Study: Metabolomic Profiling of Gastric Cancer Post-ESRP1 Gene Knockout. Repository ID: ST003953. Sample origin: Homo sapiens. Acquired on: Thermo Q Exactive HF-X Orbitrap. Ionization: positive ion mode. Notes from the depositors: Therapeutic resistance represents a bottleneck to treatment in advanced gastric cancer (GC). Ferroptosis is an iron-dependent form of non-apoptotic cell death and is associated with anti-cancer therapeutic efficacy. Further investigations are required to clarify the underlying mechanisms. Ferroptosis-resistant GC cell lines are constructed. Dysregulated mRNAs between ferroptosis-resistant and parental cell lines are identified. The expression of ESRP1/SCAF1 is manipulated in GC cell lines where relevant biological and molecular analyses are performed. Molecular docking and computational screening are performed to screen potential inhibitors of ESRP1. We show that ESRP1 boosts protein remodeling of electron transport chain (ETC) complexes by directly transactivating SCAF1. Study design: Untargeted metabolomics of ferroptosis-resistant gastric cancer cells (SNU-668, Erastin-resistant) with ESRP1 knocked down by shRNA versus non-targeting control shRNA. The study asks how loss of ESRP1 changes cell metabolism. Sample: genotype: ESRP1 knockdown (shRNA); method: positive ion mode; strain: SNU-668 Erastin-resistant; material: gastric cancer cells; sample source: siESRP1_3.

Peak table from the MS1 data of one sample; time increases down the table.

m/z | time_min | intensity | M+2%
491.2983 | 4.11 | 2.1e6 | -
594.1058 | 4.11 | 1.8e6 | -
498.4000 | 4.12 | 3.3e6 | -
435.3318 | 4.12 | 2.1e6 | -
470.3688 | 4.12 | 2.0e6 | -
104.0626 | 4.12 | 1.1e6 | -
114.0735 | 4.14 | 9.0e6 | -
186.1121 | 4.14 | 1.5e6 | -
89.5072 | 4.14 | 9.0e5 | -
828.5920 | 4.14 | 7.8e5 | -
74.0328 | 4.15 | 2.9e6 | -
95.0442 | 4.17 | 1.0e7 | -
347.2030 | 4.19 | 1.9e6 | -
325.2212 | 4.19 | 8.9e5 | -
125.0379 | 4.20 | 3.1e6 | -
114.0735 | 4.20 | 9.3e6 | -
572.8130 | 4.20 | 2.0e6 | -
583.8008 | 4.20 | 8.6e5 | -
132.1019 | 4.21 | 8.1e6 | -
792.4108 | 4.21 | 1.1e6 | -
709.9344 | 4.21 | 9.9e5 | -
389.5337 | 4.21 | 8.9e5 | -
770.5657 | 4.21 | 8.0e5 | -
323.2167 | 4.22 | 8.3e5 | -
88.0761 | 4.23 | 6.4e6 | -
201.1231 | 4.23 | 9.8e5 | -
360.2119 | 4.23 | 2.4e6 | -
94.0654 | 4.23 | 1.3e6 | -
754.5634 | 4.24 | 8.2e5 | -
82.0142 | 4.25 | 1.0e7 | -
130.0168 | 4.25 | 4.7e6 | -
81.5211 | 4.25 | 1.9e6 | -
102.0916 | 4.26 | 1.2e7 | -
103.1120 | 4.27 | 8.5e6 | -
828.2566 | 4.27 | 1.3e6 | -
710.0776 | 4.27 | 1.2e6 | -
94.0654 | 4.28 | 1.1e6 | -
74.0328 | 4.29 | 3.1e6 | -
709.7903 | 4.29 | 9.0e5 | -
102.0917 | 4.30 | 1.3e7 | -
82.0143 | 4.30 | 1.0e7 | -
114.0735 | 4.30 | 8.4e6 | -
95.0442 | 4.30 | 1.0e7 | -
103.1120 | 4.30 | 7.9e6 | -
186.1123 | 4.31 | 3.8e6 | -
828.5900 | 4.31 | 7.9e5 | -
88.1125 | 4.32 | 7.1e6 | -
421.6571 | 4.32 | 9.1e5 | -
678.9230 | 4.32 | 8.5e5 | -
256.2629 | 4.33 | 2.1e6 | -
677.3512 | 4.34 | 1.2e6 | -
677.6370 | 4.34 | 1.1e6 | -
95.0442 | 4.35 | 1.1e7 | -
114.0735 | 4.35 | 9.1e6 | -
115.0948 | 4.35 | 3.0e6 | -
125.9863 | 4.35 | 2.2e6 | -
791.9096 | 4.35 | 1.6e6 | -
111.0393 | 4.35 | 7.7e5 | -
679.2100 | 4.36 | 8.2e5 | -
88.1125 | 4.37 | 7.4e6 | -
204.1225 | 4.37 | 1.5e6 | -
950.4918 | 4.37 | 7.9e5 | -
82.0143 | 4.37 | 1.0e7 | -
74.0328 | 4.37 | 2.8e6 | -
145.0344 | 4.37 | 1.9e6 | -
790.4087 | 4.37 | 1.3e6 | -
827.9213 | 4.37 | 1.1e6 | -
594.3082 | 4.37 | 1.1e6 | -
304.2110 | 4.37 | 9.3e5 | -
566.0489 | 4.37 | 9.0e5 | -
118.0350 | 4.38 | 1.5e6 | -
592.8069 | 4.40 | 8.6e5 | -
276.1259 | 4.41 | 1.1e6 | -
710.2202 | 4.41 | 9.4e5 | -
103.1120 | 4.41 | 8.4e6 | -
828.0898 | 4.41 | 1.6e6 | -
792.0766 | 4.41 | 1.6e6 | -
754.2291 | 4.41 | 1.3e6 | -
754.0615 | 4.42 | 1.0e6 | -
790.0748 | 4.43 | 1.4e6 | -
82.0142 | 4.44 | 1.1e7 | -
88.1125 | 4.44 | 7.0e6 | -
114.0735 | 4.45 | 8.5e6 | -
144.0687 | 4.45 | 2.1e6 | -
224.0735 | 4.45 | 8.1e5 | -
95.0442 | 4.45 | 1.3e7 | -
790.2423 | 4.45 | 1.5e6 | -
360.2118 | 4.45 | 1.3e6 | -
103.5608 | 4.47 | 1.3e7 | -
753.3713 | 4.47 | 8.1e5 | -
100.0247 | 4.48 | 1.2e7 | -
83.5364 | 4.48 | 1.2e7 | -
88.0761 | 4.48 | 6.7e6 | -
83.0860 | 4.48 | 5.7e6 | -
745.7127 | 4.48 | 2.2e6 | -
677.4946 | 4.48 | 1.3e6 | -
754.3971 | 4.48 | 1.1e6 | -
904.6747 | 4.48 | 8.6e5 | -
679.0631 | 4.48 | 1.7e6 | -
565.7983 | 4.48 | 1.1e6 | -
